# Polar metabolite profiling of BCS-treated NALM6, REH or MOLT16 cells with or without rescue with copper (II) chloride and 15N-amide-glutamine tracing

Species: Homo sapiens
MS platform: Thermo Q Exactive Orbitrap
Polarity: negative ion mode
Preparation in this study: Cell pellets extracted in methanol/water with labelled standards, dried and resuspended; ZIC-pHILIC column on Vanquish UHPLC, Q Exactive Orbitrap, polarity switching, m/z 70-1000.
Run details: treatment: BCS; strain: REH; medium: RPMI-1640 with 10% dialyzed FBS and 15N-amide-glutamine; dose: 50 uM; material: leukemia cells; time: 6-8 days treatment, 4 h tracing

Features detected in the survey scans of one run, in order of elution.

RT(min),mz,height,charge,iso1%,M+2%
12.75,96.970,5.7e5,-,-,-
12.75,154.005,5.4e5,-,-,-
12.75,198.000,4.7e5,-,-,-
12.75,197.973,4.6e5,-,-,-
12.75,233.031,1.8e5,-,-,-
12.75,369.059,1.7e5,-,-,-
12.75,111.996,1.6e5,-,-,-
12.77,418.964,5.7e5,1,21,-
12.77,154.998,5.9e5,-,-,-
12.77,339.058,4.8e5,-,-,-
12.77,139.995,2.9e5,-,-,-
12.77,378.049,2.7e5,-,-,-
12.77,259.962,2.3e5,-,-,-
12.77,259.046,2.2e5,-,-,-
12.77,153.947,1.9e5,-,-,-
12.77,257.031,1.8e5,-,-,-
12.80,197.979,1.8e6,-,-,-
12.82,461.059,1.1e6,1,18,6
12.82,197.912,5.2e5,-,-,-
12.82,153.992,3.9e5,-,-,-
12.82,251.042,3.1e5,-,-,-
12.82,236.999,2.4e5,-,-,-
12.82,331.032,1.7e5,-,-,-
12.82,287.042,1.7e5,1,31,-
12.82,372.058,1.6e5,1,9,-
12.85,257.982,7.9e5,1,12,11
12.85,349.042,2.6e5,-,-,-
12.88,337.960,1.9e5,1,16,-
12.90,145.016,1.2e6,-,-,-
12.90,375.069,3.0e5,1,18,-
12.93,172.027,6.7e5,1,8,-
12.93,198.059,1.7e5,-,-,-
12.98,134.995,2.4e5,-,-,-
13.00,427.055,2.5e5,1,19,-
13.02,256.956,8.8e5,1,9,-
13.03,138.967,4.6e5,-,-,-
13.03,117.021,4.1e5,-,-,-
13.03,112.990,1.6e5,-,-,-
13.05,124.001,1.1e6,-,-,-
13.05,116.980,1.9e5,-,-,-
13.07,388.946,6.7e5,-,-,-
13.08,87.009,5.8e5,-,-,-
13.08,115.005,5.7e5,-,-,-
13.08,96.970,5.0e5,-,-,-
13.10,116.989,1.7e5,-,-,-
13.13,337.042,1.0e6,-,-,-
13.13,271.474,2.2e5,-,-,-
13.15,116.981,1.8e5,-,-,-
13.17,524.976,6.1e5,1,12,-
13.17,522.982,3.7e5,-,-,-
13.17,580.026,2.0e5,1,22,-
13.18,521.985,8.4e5,-,-,-
13.18,543.954,5.4e5,-,-,-
13.20,544.952,3.3e5,1,54,-
13.20,272.969,2.2e5,2,20,-
13.22,546.945,4.1e5,-,-,-
13.23,339.034,1.7e5,-,-,-
13.26,141.021,7.2e5,1,7,-
13.26,312.037,5.9e5,1,15,-
13.28,96.970,5.0e5,-,-,-
13.31,345.059,8.5e5,1,15,-
13.33,145.016,1.0e6,-,-,-
13.33,219.016,6.5e5,1,8,-
13.33,315.995,2.3e5,-,-,-
13.36,349.042,5.5e5,1,12,5
13.38,455.062,1.8e5,1,13,-
13.41,159.031,2.4e5,-,-,-
13.41,289.021,1.9e5,1,13,-
13.43,245.031,2.1e5,-,-,-
13.43,231.016,2.8e5,1,11,-
13.43,518.092,2.2e5,-,-,-
13.48,129.021,1.1e6,-,-,-
13.48,128.037,8.2e5,-,-,-
13.48,199.009,4.5e5,-,-,-
13.53,259.010,2.7e5,1,9,-
13.56,138.021,9.0e5,-,-,-
13.56,313.005,3.7e5,-,-,-
13.56,187.967,2.3e5,-,-,-
13.59,229.960,3.9e5,-,-,-
13.64,337.042,8.2e5,1,12,-
13.66,215.998,1.7e5,-,-,-
13.69,129.021,9.9e5,-,-,-
13.71,145.016,2.0e6,1,5,-
13.71,292.979,2.2e5,1,8,-
13.77,370.956,1.8e5,-,-,-
13.82,229.977,3.6e5,-,-,-
13.84,319.032,5.5e5,-,-,-
13.84,129.021,1.0e6,-,-,-
13.87,345.059,7.8e5,1,14,-
13.89,185.988,2.1e5,-,-,-
13.92,240.052,1.1e6,1,11,-
13.92,373.042,2.3e5,1,16,-
13.94,169.993,1.4e6,-,-,-
13.94,152.990,1.2e6,-,-,-
13.94,138.021,1.0e6,-,-,-
13.94,128.037,8.4e5,-,-,-
13.94,570.998,7.1e5,-,-,-
13.94,364.992,6.9e5,1,13,8
13.94,276.988,5.8e5,-,-,-
13.94,159.529,4.8e5,-,-,-
